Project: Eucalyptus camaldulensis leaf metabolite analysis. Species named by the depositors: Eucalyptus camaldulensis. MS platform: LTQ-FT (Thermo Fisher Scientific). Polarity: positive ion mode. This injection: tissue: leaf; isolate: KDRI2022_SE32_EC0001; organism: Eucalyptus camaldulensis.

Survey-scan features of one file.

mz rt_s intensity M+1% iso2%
647.234 2698 1.2e4 - -
353.269 2698 1.1e4 - -
583.415 2700 1.8e4 42 -
503.265 2700 1.1e4 - -
309.999 2701 3.3e4 17 -
236.184 2701 1.9e4 - -
920.524 2708 6.7e4 52 14
925.480 2708 6.3e4 51 15
308.001 2708 4.8e4 - -
237.185 2708 1.7e4 - -
645.278 2708 1.4e4 28 -
920.466 2708 1.4e4 53 -
925.421 2708 1.2e4 42 -
920.503 2708 1.2e4 38 -
380.033 2710 3.6e4 - -
505.280 2710 1.8e4 29 -
377.042 2710 1.7e4 - -
259.167 2710 1.3e4 - -
469.259 2712 3.3e4 46 -
487.270 2712 1.6e4 20 -
869.492 2712 1.3e4 - -
909.484 2714 6.6e4 40 13
545.384 2714 2.0e4 29 -
904.473 2714 1.6e4 50 -
909.428 2714 1.3e4 40 -
237.185 2716 4.4e4 18 -
259.168 2716 3.6e4 20 -
377.042 2716 1.7e4 - -
254.212 2716 1.4e4 - -
904.508 2716 1.1e4 44 19
309.998 2720 4.1e4 17 -
532.349 2720 3.7e4 29 -
537.304 2720 3.4e4 30 -
259.167 2720 3.0e4 24 -
920.503 2724 1.2e4 47 -
885.488 2724 1.2e4 - -
925.481 2726 6.8e4 52 13
309.998 2726 3.5e4 - -
941.511 2726 1.7e4 53 -
920.466 2726 1.7e4 41 16
925.420 2726 1.4e4 39 -
308.002 2729 3.7e4 - -
771.288 2730 1.1e4 38 -
309.999 2738 2.5e4 - -
487.270 2739 1.1e4 - -
1009.573 2741 1.2e4 58 -
1004.618 2743 1.1e4 50 -
936.556 2745 2.1e4 52 15
941.511 2745 2.0e4 44 -
653.406 2745 1.0e4 - -
308.002 2752 4.1e4 11 -
311.995 2752 1.4e4 - -
663.390 2754 2.3e4 43 -
1020.613 2754 1.9e4 64 18
667.422 2754 1.4e4 40 -
378.025 2754 1.3e4 - -
1025.569 2754 1.2e4 56 -
615.220 2756 2.8e4 28 -
236.184 2756 1.7e4 - -
1124.599 2756 1.3e4 42 13
469.259 2761 1.8e4 27 -
1018.599 2763 4.7e4 61 -
1023.554 2763 3.6e4 47 -
378.036 2766 7.3e4 17 -
907.469 2768 3.2e4 50 12
476.301 2768 1.5e4 27 -
1002.603 2770 3.6e4 54 20
1007.558 2770 3.1e4 71 15
758.471 2770 1.1e4 57 -
763.426 2772 1.6e4 51 -
308.002 2781 3.8e4 - -
487.270 2781 1.4e4 - -
635.395 2781 1.2e4 - -
378.035 2783 6.8e4 - -
376.038 2783 6.1e4 20 -
309.998 2783 3.3e4 - -
775.426 2783 3.2e4 31 -
902.513 2783 2.4e4 51 -
380.033 2783 2.3e4 - -
770.470 2783 1.7e4 50 -
476.301 2783 1.2e4 - -
481.257 2784 2.4e4 36 -
759.431 2786 1.7e4 53 -
469.259 2786 1.5e4 30 -
378.036 2792 5.9e4 - -
665.406 2798 6.0e4 35 8
376.039 2798 5.9e4 - -
308.002 2798 3.1e4 - -
236.185 2800 1.3e4 - -
429.225 2804 2.5e4 23 -
325.144 2810 1.9e4 22 -
877.495 2810 1.3e4 56 -
378.037 2812 6.1e4 19 -
616.203 2812 1.7e4 - -
745.415 2812 1.0e4 57 -
505.280 2816 3.7e4 29 -
630.219 2818 7.3e4 - -
861.500 2818 3.3e4 50 -
856.544 2818 1.6e4 55 -
309.999 2820 2.8e4 - -
757.415 2822 1.1e4 48 22
631.223 2824 2.6e4 17 -
308.002 2826 3.5e4 - -
455.278 2830 2.4e4 - -
845.504 2832 1.6e4 48 -
588.209 2834 2.1e4 - -
380.033 2836 3.0e4 - -
505.281 2836 2.3e4 30 -
251.092 2836 2.2e4 - -
469.259 2836 1.7e4 23 -
455.353 2836 1.1e4 42 -
308.002 2839 4.8e4 14 90
455.265 2839 4.3e4 30 -
473.275 2839 2.8e4 28 -
251.092 2839 2.5e4 - -
476.301 2839 1.8e4 35 -
459.275 2839 1.3e4 26 -
481.257 2840 3.5e4 31 -
455.287 2840 2.2e4 34 46
473.298 2840 1.8e4 31 48
376.028 2842 1.3e4 - -
379.039 2842 1.3e4 17 -
378.025 2842 1.2e4 - -
308.001 2844 5.1e4 13 -
311.995 2844 1.6e4 - -
236.184 2844 1.2e4 - -
443.241 2846 2.3e4 24 -
311.996 2848 1.1e4 - -
308.002 2857 3.3e4 - -
235.181 2863 6.7e4 20 -
747.392 2863 3.3e4 33 7
380.033 2864 2.6e4 - -
763.385 2864 1.3e4 44 15
235.181 2866 7.7e4 18 -
747.450 2866 1.5e4 36 -
747.416 2868 2.0e4 40 -
621.245 2868 1.6e4 39 11
621.286 2868 1.3e4 36 99
399.251 2870 1.1e4 - -
1242.542 2870 1.1e4 41 -
643.254 2871 5.9e4 44 7
473.291 2873 2.3e4 - -
455.280 2873 2.1e4 34 -
399.252 2873 1.6e4 - -
376.039 2875 6.7e4 - -
758.471 2875 4.6e4 49 12
545.385 2875 2.0e4 32 -
1241.539 2875 1.3e4 - -
378.036 2877 6.7e4 - -
763.410 2877 1.6e4 44 15
742.437 2877 1.1e4 - -
235.181 2888 6.4e4 - -
602.224 2892 1.7e4 35 -
377.042 2892 1.1e4 - -
505.281 2895 6.4e4 26 3
861.501 2895 3.8e4 52 12
856.545 2895 2.4e4 55 29
893.490 2895 2.2e4 52 -
888.535 2895 1.2e4 57 22
311.995 2895 1.1e4 - -
848.525 2897 1.3e4 37 -
469.259 2899 6.0e4 29 5
842.566 2899 1.3e4 52 -
471.348 2903 1.6e4 37 -
863.516 2903 1.6e4 46 -
847.522 2905 2.6e4 - -
308.001 2907 4.4e4 11 73
455.265 2907 2.1e4 32 -
251.092 2907 1.6e4 15 -
664.240 2907 1.3e4 38 -
455.274 2907 1.3e4 34 -
376.039 2909 6.8e4 19 98
635.396 2909 5.9e4 37 9
905.490 2909 3.6e4 55 17
380.033 2909 2.5e4 - -
900.535 2909 1.8e4 42 14
311.995 2909 1.4e4 - -
487.270 2911 4.7e4 29 -
473.275 2911 1.3e4 29 -
845.505 2914 6.6e4 57 15
840.550 2914 1.9e4 61 19
779.416 2914 1.7e4 45 -
845.455 2914 1.4e4 53 -
845.487 2914 1.1e4 42 21
378.037 2917 5.2e4 - -
774.502 2923 2.4e4 44 9
779.442 2923 1.2e4 - -
235.181 2925 7.2e4 - -
469.259 2931 5.1e4 26 -
309.999 2931 2.7e4 - -
745.415 2933 4.7e4 51 15
829.510 2933 2.8e4 43 -
740.460 2933 2.7e4 43 -
1007.558 2938 1.5e4 57 20
1002.602 2938 1.4e4 50 -
376.038 2939 4.6e4 - -
235.181 2941 6.8e4 - -
235.181 2949 6.9e4 - -
843.489 2949 1.9e4 36 -
387.217 2960 1.4e4 - -
